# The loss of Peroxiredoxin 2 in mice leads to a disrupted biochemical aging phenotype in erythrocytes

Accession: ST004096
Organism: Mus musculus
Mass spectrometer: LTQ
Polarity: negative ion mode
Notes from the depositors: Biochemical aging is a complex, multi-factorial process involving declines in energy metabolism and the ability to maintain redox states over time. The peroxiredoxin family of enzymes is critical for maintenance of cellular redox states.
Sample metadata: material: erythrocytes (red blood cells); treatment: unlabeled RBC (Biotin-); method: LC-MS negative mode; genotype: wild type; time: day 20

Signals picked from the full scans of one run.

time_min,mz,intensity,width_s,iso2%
3.71,416.9,1.5e3,10,-
3.71,413.3,1.5e3,3,-
3.71,477.7,1.5e3,2,-
3.71,522.8,1.5e3,3,-
3.72,356.7,3.2e3,17,-
3.72,273.0,2.1e3,2,-
3.72,357.6,1.8e3,7,-
3.73,250.3,2.8e3,4,-
3.73,434.2,2.5e3,3,-
3.73,551.4,1.7e3,2,-
3.73,403.5,1.6e3,3,-
3.73,396.0,1.4e3,6,-
3.74,362.8,1.8e3,2,-
3.74,544.4,1.7e3,4,-
3.74,573.5,1.7e3,6,-
3.75,446.9,4.2e3,3,-
3.75,272.7,2.5e3,3,-
3.75,313.5,1.9e3,6,-
3.75,634.4,1.8e3,8,-
3.75,497.0,1.4e3,2,-
3.75,474.4,1.4e3,3,-
3.76,328.8,4.5e3,11,-
3.76,392.4,2.4e3,2,-
3.76,364.8,1.7e3,4,-
3.76,383.8,1.4e3,4,-
3.77,316.8,4.6e3,8,-
3.77,418.6,2.8e3,5,-
3.77,326.8,2.4e3,5,-
3.77,302.2,1.6e3,14,-
3.77,531.8,1.5e3,2,-
3.77,476.6,1.5e3,3,-
3.77,417.5,1.4e3,8,-
3.77,440.5,3.2e3,8,-
3.77,520.6,1.7e3,5,-
3.77,490.9,1.6e3,6,-
3.77,332.8,1.5e3,6,-
3.77,432.1,1.4e3,10,-
3.77,286.3,1.4e3,6,-
3.77,511.0,1.3e3,3,-
3.78,390.1,1.6e3,2,-
3.78,443.8,1.4e3,6,-
3.79,301.1,6.4e3,4,-
3.79,401.0,2.7e3,5,-
3.79,362.3,1.8e3,3,-
3.79,395.5,1.6e3,9,-
3.79,307.2,1.5e3,2,-
3.79,507.1,1.4e3,4,-
3.80,333.6,3.4e3,20,-
3.80,266.6,2.5e3,4,-
3.80,524.2,2.3e3,3,-
3.80,272.3,1.8e3,5,-
3.80,363.3,1.7e3,8,-
3.80,258.2,1.6e3,3,-
3.80,204.2,3.7e3,3,-
3.80,455.8,1.9e3,7,-
3.80,343.2,1.8e3,8,-
3.80,424.9,1.6e3,4,-
3.80,329.7,1.6e3,10,-
3.80,504.7,1.5e3,3,-
3.80,601.5,1.4e3,3,-
3.81,343.9,2.0e3,4,-
3.81,400.3,1.7e3,8,-
3.81,398.5,1.6e3,3,-
3.81,562.1,1.4e3,3,-
3.81,478.5,1.3e3,9,-
3.82,303.2,3.1e3,10,-
3.82,474.7,1.8e3,11,-
3.82,384.6,1.7e3,4,-
3.82,337.7,1.5e3,6,-
3.82,468.4,1.4e3,5,-
3.83,338.8,2.7e3,4,-
3.83,273.1,2.4e3,11,-
3.83,500.3,2.1e3,6,-
3.83,403.2,2.0e3,3,-
3.83,310.3,1.8e3,4,-
3.83,378.7,1.6e3,4,-
3.83,335.3,1.5e3,3,-
3.83,376.5,1.3e3,3,-
3.83,249.1,2.8e3,2,-
3.83,325.2,2.6e3,5,-
3.83,268.5,2.2e3,8,-
3.83,372.0,1.8e3,13,-
3.83,430.5,1.6e3,9,-
3.83,460.6,1.4e3,5,-
3.83,522.5,1.4e3,8,-
3.84,449.2,1.6e3,3,-
3.84,426.0,1.5e3,4,-
3.85,296.3,2.7e3,3,-
3.85,442.7,1.6e3,8,-
3.85,252.0,1.4e3,5,-
3.86,424.5,2.1e3,4,-
3.86,383.2,1.8e3,2,-
3.86,423.2,1.6e3,6,-
3.86,504.3,1.7e3,2,-
3.86,526.8,1.6e3,8,-
3.86,405.1,1.5e3,1,-
3.86,441.9,1.4e3,5,-
3.86,607.1,1.4e3,5,-
3.87,341.3,2.4e3,5,-
3.87,302.5,1.9e3,4,-
